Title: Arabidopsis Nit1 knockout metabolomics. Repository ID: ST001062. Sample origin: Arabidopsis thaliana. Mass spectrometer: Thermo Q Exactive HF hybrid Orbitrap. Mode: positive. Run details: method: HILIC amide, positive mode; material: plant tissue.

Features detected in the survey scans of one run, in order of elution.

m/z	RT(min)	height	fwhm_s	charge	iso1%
92.0370	1.98	9.8e5	8	1	4
88.0758	1.99	3.6e6	4	-	-
263.1757	1.99	1.5e6	3	1	19
144.1749	2.00	1.6e6	3	1	10
180.1021	2.01	2.6e6	3	1	11
118.0652	2.03	4.9e6	12	-	-
91.0544	2.03	3.4e6	4	1	7
133.1012	2.03	3.0e6	2	-	-
99.0918	2.03	8.7e5	3	-	-
179.0704	2.03	8.0e5	6	1	14
147.0442	2.04	4.1e6	4	1	9
179.0739	2.04	4.1e6	4	1	7
109.0432	2.04	3.3e6	6	-	-
161.0632	2.04	3.2e6	4	1	7
137.0599	2.04	2.5e6	6	1	12
109.0456	2.04	2.1e6	5	-	-
419.1555	2.04	1.4e6	5	1	23
437.1977	2.04	8.8e5	2	-	-
316.1393	2.05	1.5e6	4	1	19
127.1231	2.06	1.6e6	3	-	-
155.0703	2.08	5.1e6	6	1	8
105.0336	2.08	1.7e6	6	1	10
95.0492	2.08	1.7e6	6	-	-
225.0756	2.08	1.6e6	5	1	12
146.0602	2.08	1.6e6	5	1	17
207.0767	2.08	1.5e6	4	1	10
388.2334	2.08	1.3e6	7	-	-
67.0544	2.08	8.4e5	6	-	-
146.0812	2.11	2.0e6	4	1	9
107.0856	2.11	1.4e6	2	-	-
160.0758	2.11	8.8e5	6	-	-
183.0654	2.11	8.0e5	5	-	-
369.1911	2.12	5.5e6	4	1	21
130.0500	2.12	2.2e6	9	-	-
86.0601	2.12	1.9e6	4	-	-
220.0818	2.12	1.1e6	4	-	-
174.0551	2.12	9.7e5	4	-	-
223.1331	2.13	5.4e6	4	1	14
392.0746	2.13	2.9e6	4	1	20
376.1007	2.13	1.4e6	4	1	17
110.9934	2.13	9.6e5	6	-	-
302.1601	2.13	6.3e6	5	1	16
85.0285	2.13	1.0e6	2	-	-
102.1279	2.14	4.8e6	34	-	-
432.2596	2.14	1.6e6	6	1	30
137.0962	2.15	3.6e6	2	-	-
107.0856	2.15	3.5e6	2	1	11
147.1169	2.15	3.2e6	5	1	11
149.0963	2.15	2.5e6	5	1	9
123.0805	2.15	2.2e6	7	-	-
307.0792	2.15	1.0e6	4	-	-
109.0649	2.15	8.3e5	7	-	-
165.1276	2.16	6.9e6	5	1	12
387.2017	2.16	6.2e6	6	1	21
285.0972	2.16	6.1e6	5	1	15
189.1276	2.16	5.1e6	5	1	15
180.0868	2.16	4.1e6	6	1	7
183.1382	2.16	3.8e6	5	1	11
425.1576	2.16	3.7e6	4	1	21
167.1068	2.16	2.0e6	5	1	13
145.0497	2.16	2.0e6	6	-	-
136.0618	2.16	1.8e6	2	-	-
123.0442	2.16	1.8e6	10	-	-
409.1836	2.16	1.8e6	4	1	23
121.1013	2.16	1.5e6	6	1	12
323.0531	2.16	1.4e6	6	1	14
127.0391	2.16	1.2e6	7	-	-
205.0709	2.16	1.1e6	5	-	-
105.0700	2.16	1.1e6	7	-	-
151.0755	2.16	8.5e5	5	-	-
163.0602	2.16	8.5e5	5	-	-
88.0758	2.17	4.0e6	11	-	-
107.0856	2.17	3.0e6	4	-	-
155.1544	2.17	1.8e6	2	-	-
195.0622	2.18	1.8e6	4	-	-
393.1888	2.18	1.5e6	5	1	20
437.1214	2.18	1.3e6	5	-	-
421.1472	2.18	9.6e5	5	1	25
298.0814	2.18	9.0e5	4	-	-
103.9556	2.20	1.6e6	6	-	-
121.9663	2.20	1.4e6	6	-	-
245.1023	2.21	1.2e6	5	1	9
360.0192	2.21	8.9e5	4	-	-
136.0619	2.22	4.6e6	4	-	-
409.1628	2.22	2.8e6	5	1	21
526.2652	2.22	2.6e6	6	1	28
280.1394	2.22	2.1e6	5	1	13
149.1327	2.22	1.9e6	5	1	11
416.2647	2.22	1.6e6	3	1	26
135.0805	2.22	1.6e6	6	1	11
74.5225	2.22	1.5e6	4	-	-
310.1322	2.22	1.4e6	3	-	-
101.0599	2.22	1.4e6	5	-	-
263.1128	2.22	1.3e6	5	1	13
74.5239	2.22	9.9e5	4	-	-
404.1557	2.22	1.7e6	7	1	21
366.2127	2.23	4.2e6	6	1	19
376.1970	2.23	1.8e6	4	1	20
197.1175	2.23	1.6e6	5	1	14
92.0370	2.23	9.6e5	3	-	-
169.1225	2.24	8.9e5	8	-	-
187.1331	2.24	1.3e6	7	1	13
233.1650	2.24	1.1e6	2	-	-
74.0601	2.24	8.1e5	3	-	-
319.1503	2.25	2.8e6	5	-	-
268.1395	2.25	1.9e6	4	1	10
266.1602	2.27	9.5e5	4	-	-
206.0662	2.28	1.1e6	8	-	-
156.0656	2.30	8.4e5	4	-	-
170.1177	2.32	6.6e6	40	1	10
418.2076	2.32	4.2e6	5	1	21
91.0543	2.32	2.6e6	5	1	7
239.1280	2.32	2.3e6	5	1	17
118.0652	2.32	2.3e6	5	-	-
189.0396	2.32	1.7e6	22	-	-
175.1483	2.32	1.7e6	5	1	14
316.2122	2.32	1.6e6	2	-	-
186.0763	2.32	1.2e6	5	-	-
163.0425	2.32	1.1e6	4	-	-
274.2745	2.32	1.0e6	2	-	-
133.0523	2.32	1.0e6	5	-	-
142.1228	2.32	9.9e5	12	-	-
309.0739	2.32	9.6e5	4	-	-
533.2423	2.32	9.1e5	4	-	-
156.1021	2.32	8.9e5	29	-	-
387.1292	2.32	8.8e5	5	1	17
380.1816	2.32	8.7e5	5	-	-
113.0347	2.32	8.7e5	6	-	-
209.0810	2.32	8.7e5	8	-	-
388.2334	2.32	8.5e5	5	1	21
139.0755	2.32	8.5e5	6	-	-
373.0802	2.32	8.5e5	5	-	-
130.1592	2.34	6.7e6	7	1	10
243.0978	2.34	2.6e6	5	1	10
116.1435	2.36	1.5e6	3	-	-
223.1331	2.37	3.9e6	5	1	14
118.0652	2.37	2.4e6	4	-	-
184.0607	2.37	1.6e6	14	1	10
362.1449	2.37	1.6e6	6	-	-
183.0654	2.37	1.5e6	10	1	9
385.1861	2.37	1.3e6	11	-	-
205.1226	2.37	1.1e6	5	1	13
146.0603	2.37	1.1e6	6	-	-
345.1449	2.37	1.0e6	5	-	-
170.0813	2.37	8.9e5	3	-	-
124.0871	2.37	8.7e5	18	-	-
402.2129	2.37	8.3e5	8	1	21
207.1785	2.37	1.3e6	2	-	-
300.1479	2.37	1.0e6	4	1	16
321.0772	2.37	1.0e6	5	-	-
310.1652	2.39	2.2e6	3	1	20
283.1214	2.40	2.3e6	6	-	-
121.0683	2.40	1.8e6	4	-	-
316.2123	2.40	2.0e6	3	1	18
535.1817	2.43	1.3e6	8	-	-
188.0920	2.43	1.2e6	9	-	-
106.0500	2.43	9.9e5	55	-	-
305.1500	2.43	9.7e5	17	1	20
242.0873	2.44	4.1e6	22	-	-
188.1283	2.44	3.2e6	53	-	-
316.1395	2.44	2.5e6	5	1	17
266.1602	2.44	2.4e6	5	1	11
163.0602	2.44	9.0e5	5	-	-
88.0758	2.45	3.4e6	10	-	-
368.0838	2.45	3.3e6	5	1	17
118.0653	2.45	3.3e6	5	-	-
257.1023	2.45	2.8e6	7	1	15
388.2007	2.45	2.3e6	6	-	-
284.1497	2.45	2.0e6	2	1	15
147.0442	2.45	1.5e6	4	-	-
137.0599	2.45	1.2e6	8	-	-
464.2132	2.45	1.2e6	7	-	-
122.0966	2.45	1.2e6	35	-	-
109.0432	2.45	1.1e6	7	-	-
161.0446	2.45	9.8e5	11	-	-
149.1367	2.46	2.0e6	3	-	-
151.1400	2.46	8.2e5	3	-	-
124.0871	2.48	8.2e5	6	-	-
254.1390	2.49	3.9e6	2	1	14
101.0599	2.49	1.9e6	2	-	-
118.0653	2.49	2.8e6	11	-	-
144.1385	2.49	2.1e6	4	1	10
164.0742	2.50	2.9e6	2	-	-
155.0704	2.50	1.9e6	7	-	-
431.3929	2.50	1.3e6	2	1	29
381.1144	2.51	5.5e6	26	1	15
346.0773	2.51	5.1e6	10	1	13
298.1864	2.51	4.4e6	4	1	13
271.1656	2.51	3.9e6	12	-	-
328.0667	2.51	2.6e6	8	1	13
281.1598	2.51	2.0e6	4	1	10
120.0446	2.51	2.0e6	4	-	-
221.1175	2.51	1.9e6	6	1	16
322.1865	2.51	1.6e6	5	1	16
123.0442	2.51	1.4e6	6	-	-
280.1394	2.51	1.2e6	6	-	-
138.0551	2.51	1.1e6	4	-	-
136.0619	2.51	1.1e6	8	-	-
112.0394	2.51	1.0e6	9	-	-
225.0753	2.51	8.7e5	7	-	-
302.1601	2.52	2.5e6	6	1	15
369.1913	2.52	1.6e6	5	1	23
303.1272	2.52	1.3e6	6	-	-
160.0758	2.52	1.1e6	8	-	-
119.1260	2.54	8.2e5	2	-	-
180.0868	2.54	5.0e6	6	1	6
285.0972	2.54	2.9e6	6	1	14
403.3615	2.54	1.9e6	2	1	26
145.0497	2.54	1.7e6	12	-	-
167.1068	2.54	1.5e6	7	-	-
85.0285	2.54	1.5e6	6	-	-
130.0500	2.55	5.7e6	23	-	-
132.1020	2.55	2.1e6	2	-	-
113.0235	2.55	1.4e6	5	-	-
275.0764	2.55	1.2e6	4	1	16
268.1394	2.55	8.2e5	6	-	-
203.1579	2.56	1.3e6	2	-	-
310.2016	2.56	8.3e5	5	-	-
165.1276	2.57	4.1e6	7	1	12
189.1276	2.57	2.7e6	7	1	15
107.0857	2.57	2.5e6	7	1	8
147.1169	2.57	1.8e6	7	-	-
123.0805	2.57	1.7e6	7	-	-
149.0963	2.57	1.4e6	7	-	-
121.1013	2.57	1.0e6	10	-	-
179.1432	2.57	9.6e5	5	-	-
266.2441	2.57	3.6e6	3	-	-
234.1339	2.57	2.6e6	6	1	11
183.1382	2.57	2.4e6	7	1	10
425.1576	2.57	1.7e6	7	1	23
458.2180	2.57	1.1e6	3	-	-
101.8446	2.58	8.6e5	3	-	-
102.4121	2.58	8.0e5	3	-	-
161.1109	2.59	1.2e6	3	-	-
146.1177	2.60	5.1e6	2	1	6
375.3300	2.60	2.5e6	2	-	-
342.2127	2.60	1.6e6	5	-	-
372.2105	2.60	1.5e6	8	-	-
298.0560	2.60	1.1e6	5	-	-
190.1076	2.60	1.1e6	4	-	-
175.1483	2.60	1.1e6	6	-	-
224.1284	2.62	8.3e5	2	-	-
139.1231	2.62	8.1e5	4	-	-
209.1539	2.63	7.0e6	11	1	12
371.2068	2.63	6.4e6	5	-	-
133.1013	2.63	5.0e6	5	1	12
359.1705	2.63	3.5e6	8	1	16
137.0963	2.63	3.4e6	7	1	10
366.2126	2.63	1.3e6	10	1	25
376.1970	2.63	9.8e5	7	1	28
808.3028	2.63	9.5e5	6	1	40
144.9823	2.63	6.0e6	30	-	-
116.0708	2.63	3.4e6	22	-	-
81.0336	2.63	1.8e6	1	-	-
319.1503	2.63	1.0e6	6	1	13
284.1859	2.64	1.7e6	3	1	16
103.0577	2.65	2.9e6	3	-	-
207.0767	2.65	1.9e6	6	1	11
284.1132	2.65	1.5e6	6	1	18
205.1225	2.65	1.1e6	5	1	16
176.1469	2.66	3.1e6	2	1	11
288.1445	2.66	2.6e6	6	1	15
442.1712	2.66	1.4e6	6	1	26
262.0713	2.66	1.0e6	6	1	16
180.0868	2.68	5.2e6	7	1	6
103.0577	2.68	4.8e6	4	-	-
88.0758	2.68	3.4e6	9	-	-
283.0791	2.68	2.4e6	6	1	10
197.1174	2.68	2.4e6	11	1	12
170.0813	2.68	2.3e6	4	1	9
341.1712	2.68	2.3e6	6	1	24
132.1020	2.68	1.4e6	2	-	-
146.0813	2.68	1.1e6	11	-	-
69.5293	2.68	1.0e6	6	-	-
98.0602	2.68	9.0e5	8	-	-
385.1861	2.68	8.9e5	16	-	-
123.0918	2.69	1.8e6	3	-	-
83.0605	2.69	1.1e6	28	-	-
121.0683	2.69	8.1e5	8	-	-
135.0918	2.70	1.3e6	4	-	-
204.1597	2.70	9.9e5	3	-	-
132.0656	2.71	1.7e6	5	-	-
283.1213	2.71	9.8e5	8	-	-
118.0653	2.72	2.0e6	4	-	-
114.0551	2.72	1.4e6	5	-	-
125.1075	2.72	8.0e5	3	-	-
137.0599	2.72	7.9e5	6	-	-
152.1071	2.73	1.0e6	3	-	-
387.2018	2.73	5.9e6	6	1	19
103.0577	2.73	3.9e6	2	1	6
369.1185	2.74	7.0e6	15	-	-
352.1508	2.74	6.0e6	6	1	16
223.1331	2.74	4.5e6	11	1	15
80.1342	2.74	2.7e6	2	-	-
139.9148	2.74	1.6e6	13	-	-
173.0712	2.74	1.1e6	7	-	-
239.1281	2.74	1.0e6	8	-	-
221.1175	2.74	9.5e5	8	1	17
266.1602	2.75	1.7e6	6	1	13
162.1312	2.75	1.4e6	2	-	-
88.1122	2.77	6.6e6	3	1	5
111.0918	2.77	1.5e6	12	-	-
418.2076	2.78	5.1e6	8	1	19
160.0758	2.78	8.3e5	11	-	-
192.0504	2.79	4.2e6	9	-	-
280.1030	2.79	1.5e6	14	-	-
88.0758	2.80	3.3e6	9	-	-
156.1384	2.80	1.7e6	5	1	12
114.1279	2.80	1.8e6	1	1	15
118.1228	2.81	6.4e6	3	1	8
114.1279	2.83	3.4e6	2	1	8
109.0762	2.83	1.8e6	3	-	-
132.1384	2.83	1.8e6	3	-	-
245.0660	2.83	8.3e5	5	-	-
364.0878	2.84	5.6e6	11	1	13
347.0613	2.84	2.1e6	11	-	-
298.1865	2.84	1.8e6	7	1	10
204.1133	2.84	1.7e6	2	-	-
282.1550	2.84	1.5e6	10	-	-
92.0370	2.84	1.1e6	4	-	-
322.1864	2.84	1.0e6	8	-	-
113.0234	2.84	8.8e5	6	-	-
209.1287	2.84	7.9e5	3	-	-
277.1550	2.85	4.1e6	3	1	17
121.0762	2.85	8.3e5	2	-	-
161.1108	2.86	8.2e5	2	-	-
207.0563	2.88	2.2e6	9	-	-
142.0976	2.88	1.9e6	2	-	-
207.0506	2.88	1.1e6	9	-	-
181.0860	2.88	1.1e6	7	-	-
113.0346	2.88	1.0e6	4	-	-
111.0918	2.89	4.8e6	3	-	-
74.0965	2.89	2.0e6	12	-	-
81.0336	2.89	6.0e6	2	-	-
209.0702	2.89	2.6e6	7	-	-
427.0826	2.89	1.7e6	7	1	22
410.1141	2.89	1.6e6	7	-	-
368.0838	2.89	1.0e6	6	-	-
224.1494	2.89	9.7e5	4	-	-
130.1228	2.90	3.0e6	3	-	-
242.1027	2.90	1.4e6	7	-	-
790.2770	2.91	1.5e6	5	1	35
219.1128	2.92	2.0e6	3	-	-
221.0081	2.92	8.2e5	8	-	-
81.0336	2.92	6.8e6	2	-	-
229.2588	2.92	8.5e5	8	-	-
225.1387	2.93	1.3e6	4	-	-
179.0704	2.93	1.2e6	7	-	-
210.1569	2.93	1.1e6	8	-	-
226.0079	2.93	1.0e6	2	-	-
433.1903	2.93	1.0e6	7	-	-
224.0680	2.93	8.9e5	7	-	-
386.1211	2.94	6.5e6	10	-	-
147.0442	2.94	6.0e6	7	1	11
225.0628	2.94	5.1e6	9	-	-
191.1432	2.94	3.6e6	9	-	-
119.0493	2.94	3.5e6	7	-	-
88.0758	2.94	3.4e6	4	-	-
91.0543	2.94	3.1e6	8	-	-
192.0420	2.94	2.0e6	9	-	-
227.1642	2.94	1.7e6	8	1	15
200.0920	2.94	1.6e6	6	-	-
371.2068	2.94	1.4e6	9	-	-
101.0367	2.94	1.4e6	7	-	-
193.0496	2.94	1.1e6	7	-	-
811.2058	2.94	9.6e5	6	-	-
101.0389	2.94	8.3e5	7	-	-
406.2442	2.95	3.9e6	8	1	25
97.0285	2.95	1.5e6	10	-	-
190.1077	2.95	1.4e6	3	-	-
366.2125	2.95	9.2e5	7	-	-
409.1109	2.95	6.6e6	7	-	-
598.2500	2.95	6.3e6	7	1	37
432.1868	2.95	4.5e6	9	-	-
426.0882	2.95	4.1e6	9	-	-
795.2323	2.95	2.0e6	9	1	43
289.0558	2.95	1.6e6	8	1	13
299.0531	2.95	1.5e6	3	-	-
92.0370	2.95	1.4e6	8	-	-
265.1075	2.95	1.2e6	7	-	-
401.1599	2.95	8.6e5	5	-	-
146.0636	2.96	4.5e6	40	1	10
538.2290	2.96	3.7e6	6	1	34
124.0871	2.96	1.6e6	23	-	-
194.1177	2.96	1.6e6	2	-	-
118.1228	2.96	9.8e5	3	-	-
568.2395	2.97	1.3e6	8	1	28
95.0856	2.97	3.8e6	2	-	-
88.0758	2.97	3.4e6	4	-	-
113.0347	2.97	2.7e6	5	-	-
205.0864	2.97	9.9e5	6	-	-
155.1180	2.98	8.3e5	3	-	-
101.1075	2.99	1.2e6	3	-	-
114.0551	2.99	9.2e5	5	-	-
117.0734	3.00	2.1e6	3	-	-
95.0605	3.02	3.4e6	3	1	6
141.0408	3.02	2.6e6	5	-	-
118.0653	3.02	2.4e6	31	-	-
113.0347	3.02	2.4e6	3	1	9
143.0817	3.02	1.2e6	6	-	-
